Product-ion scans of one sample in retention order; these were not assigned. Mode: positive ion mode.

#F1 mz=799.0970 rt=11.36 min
<peaks>
217.0184(59)
393.0369(3)
411.0473(100)
587.0610(4)
605.0729(33)
799.1015(17)
</peaks>

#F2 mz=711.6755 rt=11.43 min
<peaks>
59.0628(35)
195.0347(3)
369.3519(4)
369.3680(1)
412.3549(1)
438.3725(1)
517.4297(2)
693.7093(1)
694.4995(1)
711.6717(100)
</peaks>

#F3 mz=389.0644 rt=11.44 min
<peaks>
116.9684(28)
134.9780(6)
152.9882(2)
195.0364(100)
329.0083(2)
371.0541(22)
389.0639(7)
</peaks>

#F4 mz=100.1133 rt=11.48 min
<peaks>
53.0059(2)
53.0418(4)
55.0572(100)
83.0871(75)
100.1129(59)
</peaks>

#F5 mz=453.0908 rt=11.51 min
<peaks>
217.0173(29)
232.9878(1)
258.2469(3)
259.0630(100)
371.1822(3)
453.0937(28)
</peaks>

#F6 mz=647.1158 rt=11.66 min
<peaks>
217.0175(48)
259.0641(91)
277.0778(1)
411.0474(21)
453.0525(3)
453.0916(100)
453.1583(2)
482.8883(2)
482.9302(2)
526.8974(2)
587.1949(4)
612.4895(2)
645.5109(2)
647.1206(8)
</peaks>

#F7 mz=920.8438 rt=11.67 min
<peaks>
201.1623(1)
281.2472(1)
367.3375(3)
369.3511(8)
461.4344(2)
535.4524(1)
621.5696(1)
623.5703(100)
647.5748(22)
920.8432(81)
</peaks>

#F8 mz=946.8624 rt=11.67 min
<peaks>
243.2144(1)
367.3406(2)
369.3514(6)
499.4503(2)
513.4606(1)
539.4816(1)
646.5997(1)
647.5735(21)
647.6033(4)
649.5869(100)
673.6335(3)
929.7745(1)
929.8221(2)
946.8591(95)
</peaks>

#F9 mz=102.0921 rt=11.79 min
<peaks>
53.0043(2)
56.0594(2)
58.0655(1)
60.0473(100)
60.0839(2)
61.0678(8)
71.9531(1)
84.0819(4)
85.0926(1)
102.0925(88)
</peaks>

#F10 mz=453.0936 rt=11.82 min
<peaks>
217.0183(26)
258.2524(1)
259.0626(100)
453.0936(24)
</peaks>

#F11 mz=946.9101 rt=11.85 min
<peaks>
369.3495(4)
575.5029(4)
577.5135(6)
603.5314(9)
645.5729(2)
645.6172(5)
647.6303(90)
649.6505(14)
673.6462(40)
675.6602(3)
884.7958(2)
929.8408(1)
929.8890(10)
946.9066(100)
</peaks>

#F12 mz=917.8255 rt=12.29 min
<peaks>
59.0628(5)
612.8781(1)
613.8962(2)
723.6264(1)
773.5201(1)
822.4643(1)
832.5767(3)
835.6711(1)
857.5334(1)
882.5727(1)
917.8213(100)
</peaks>

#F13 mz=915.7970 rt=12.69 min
<peaks>
59.0631(6)
195.0388(1)
253.0906(1)
721.4775(13)
721.5360(1)
833.5758(1)
855.4434(1)
915.8073(100)
</peaks>

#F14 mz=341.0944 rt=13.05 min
<peaks>
59.0634(5)
146.0598(2)
151.9696(2)
152.0624(4)
165.0703(3)
171.0563(10)
217.0186(10)
220.9350(2)
228.0955(3)
229.0420(5)
236.9472(2)
259.0649(100)
280.9376(4)
281.0424(3)
</peaks>

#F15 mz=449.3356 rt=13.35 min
<peaks>
59.0630(62)
116.9671(3)
195.0366(18)
196.0399(4)
197.0419(6)
232.9816(5)
239.0029(5)
254.9761(4)
255.0940(4)
272.9726(5)
293.0060(5)
361.0263(5)
387.0884(5)
449.3392(100)
</peaks>

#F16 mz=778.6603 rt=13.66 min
<peaks>
193.0155(5)
209.0108(4)
221.0457(21)
237.0412(6)
473.3266(26)
489.3308(5)
491.3374(14)
658.9810(4)
674.7935(4)
718.3267(6)
725.6107(9)
743.6210(100)
761.6290(17)
778.6580(93)
</peaks>

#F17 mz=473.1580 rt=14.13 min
<peaks>
116.9683(17)
134.9790(4)
195.0360(85)
237.0834(100)
279.0927(12)
308.9584(2)
368.9783(2)
378.9161(1)
390.9711(5)
412.8960(1)
412.9681(5)
413.0302(2)
413.2713(2)
473.1578(20)
</peaks>

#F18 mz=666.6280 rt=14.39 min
<peaks>
149.1312(2)
161.1342(2)
189.1660(2)
233.2278(2)
237.0804(2)
257.2256(2)
259.2463(2)
287.2742(2)
369.3525(100)
524.9791(2)
606.9827(2)
631.5483(4)
649.4066(2)
649.5735(3)
</peaks>

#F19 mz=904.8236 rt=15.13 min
<peaks>
602.5093(1)
603.5343(17)
604.5350(18)
605.5437(39)
613.4763(1)
627.5244(1)
631.5569(2)
633.5839(1)
766.8628(1)
844.8486(1)
844.8978(1)
887.6799(1)
887.7976(1)
904.8218(100)
</peaks>

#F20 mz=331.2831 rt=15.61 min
<peaks>
91.0554(80)
92.0586(46)
104.9921(17)
149.0223(91)
150.0260(70)
205.0869(23)
206.0909(43)
210.9876(68)
248.9692(35)
262.9796(46)
273.0096(25)
301.1715(19)
313.2715(29)
314.1483(100)
</peaks>

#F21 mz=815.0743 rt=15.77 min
<peaks>
184.0742(4)
232.9882(6)
324.9087(4)
340.9001(2)
427.0114(59)
445.0233(8)
603.0280(100)
621.0396(88)
710.8461(1)
710.9199(2)
754.7659(1)
754.9267(5)
797.0557(62)
815.0668(51)
</peaks>

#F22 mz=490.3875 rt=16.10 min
<peaks>
100.1122(69)
116.9687(11)
195.0372(79)
196.0379(35)
237.0832(94)
238.0869(100)
296.1386(31)
429.9887(30)
430.0247(13)
432.1074(21)
455.3372(13)
473.2744(15)
473.3051(9)
490.3816(74)
</peaks>

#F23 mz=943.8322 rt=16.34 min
<peaks>
59.0627(6)
195.0420(1)
749.5776(1)
820.2230(1)
821.8406(1)
839.8945(1)
883.1718(1)
883.5200(1)
883.5714(2)
883.6841(3)
883.7423(1)
883.8467(1)
883.8975(1)
943.8398(100)
</peaks>

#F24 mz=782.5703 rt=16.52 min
<peaks>
184.0734(13)
395.0734(1)
495.4424(1)
509.4547(4)
523.4744(4)
537.4831(3)
565.5004(1)
599.4981(3)
722.2139(1)
722.4675(1)
723.4944(2)
747.6292(1)
782.5653(100)
</peaks>

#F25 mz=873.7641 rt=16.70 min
<peaks>
574.4875(5)
575.5108(9)
576.5054(10)
576.5357(2)
578.5173(3)
600.5032(10)
600.5508(2)
602.5269(5)
813.6487(3)
813.8318(2)
814.0507(3)
856.5009(3)
856.7466(3)
873.7610(100)
</peaks>

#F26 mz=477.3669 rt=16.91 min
<peaks>
59.0627(43)
195.0336(23)
217.0166(21)
223.0273(14)
259.0683(13)
345.0941(15)
356.9539(18)
372.9959(15)
374.9985(14)
416.9646(13)
416.9874(24)
417.0526(62)
460.2834(30)
477.3705(100)
</peaks>

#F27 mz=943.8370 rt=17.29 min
<peaks>
59.0628(5)
839.9195(1)
883.5587(1)
943.8407(100)
</peaks>

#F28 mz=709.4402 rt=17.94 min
<peaks>
89.0607(3)
133.0850(6)
177.1057(1)
177.1140(3)
221.1358(1)
397.2390(1)
594.5089(12)
594.5504(1)
692.4605(1)
700.9270(13)
700.9616(1)
709.4456(100)
</peaks>

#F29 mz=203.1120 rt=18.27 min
<peaks>
82.9991(81)
101.0089(100)
101.9491(7)
101.9733(6)
111.0065(16)
119.0202(12)
125.0241(5)
125.0733(5)
143.0214(42)
143.0560(71)
161.0316(5)
161.0673(18)
167.0893(8)
203.1106(16)
</peaks>

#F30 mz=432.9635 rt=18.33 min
<peaks>
195.0365(22)
214.9536(10)
216.9492(19)
256.9644(100)
274.9730(12)
313.0087(6)
350.9500(5)
372.9484(10)
372.9820(4)
374.9371(23)
388.8886(4)
390.9132(6)
414.9575(81)
416.2609(4)
</peaks>

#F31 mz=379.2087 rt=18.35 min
<peaks>
98.9765(4)
154.9325(10)
172.9440(8)
196.9425(14)
214.9541(100)
216.9508(4)
232.9641(8)
256.9656(26)
256.9994(11)
257.9678(5)
258.9638(40)
275.0118(6)
276.9712(4)
318.9991(7)
</peaks>

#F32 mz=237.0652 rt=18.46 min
<peaks>
88.9382(7)
92.9331(1)
98.9765(24)
114.9529(5)
116.9684(100)
134.9784(9)
152.9894(3)
158.9966(14)
159.0321(8)
177.0093(1)
177.0430(1)
195.0356(95)
219.0544(3)
219.0833(1)
</peaks>

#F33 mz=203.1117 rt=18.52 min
<peaks>
82.9993(80)
83.9995(10)
101.0088(100)
101.9677(7)
102.9644(10)
111.0066(36)
119.0233(10)
142.9724(9)
143.0181(36)
143.0567(68)
143.0692(10)
161.0228(18)
161.0640(11)
167.0803(10)
</peaks>

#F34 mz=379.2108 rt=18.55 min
<peaks>
149.0260(4)
154.9317(12)
172.9445(8)
196.9443(11)
198.9532(3)
214.9541(100)
232.9657(8)
256.9648(26)
257.0002(13)
258.9633(43)
260.9572(3)
275.0121(8)
276.9747(7)
319.0042(9)
</peaks>

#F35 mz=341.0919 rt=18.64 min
<peaks>
59.0624(3)
98.9756(6)
152.0618(4)
158.9077(4)
158.9960(7)
160.9943(3)
214.9548(18)
220.9401(5)
228.0931(5)
236.9369(5)
258.9634(10)
280.9258(5)
296.9583(13)
341.0948(100)
</peaks>

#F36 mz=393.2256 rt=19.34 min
<peaks>
149.0225(100)
167.0296(21)
195.0380(31)
214.9542(18)
232.9820(29)
270.9858(15)
271.9424(19)
272.9595(40)
288.9702(18)
290.9697(16)
332.9452(51)
333.0096(19)
374.9382(34)
376.2648(18)
</peaks>

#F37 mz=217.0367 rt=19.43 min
<peaks>
54.9883(5)
56.9690(2)
59.0644(2)
71.9537(4)
97.9906(5)
98.9761(100)
116.9870(3)
118.0862(3)
155.0670(3)
157.0173(27)
158.0129(53)
173.0799(3)
175.9863(2)
176.0268(5)
</peaks>

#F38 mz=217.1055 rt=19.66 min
<peaks>
54.9873(3)
59.0631(2)
71.9538(6)
97.9924(4)
98.9761(100)
114.9176(3)
155.0691(4)
157.0199(19)
158.0119(58)
173.0788(5)
175.0291(2)
175.9835(2)
176.0222(3)
217.1055(45)
</peaks>

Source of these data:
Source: Homo sapiens
Material: fasted plasma
Clinical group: healthy control
Method: positive mode QTOF
Title: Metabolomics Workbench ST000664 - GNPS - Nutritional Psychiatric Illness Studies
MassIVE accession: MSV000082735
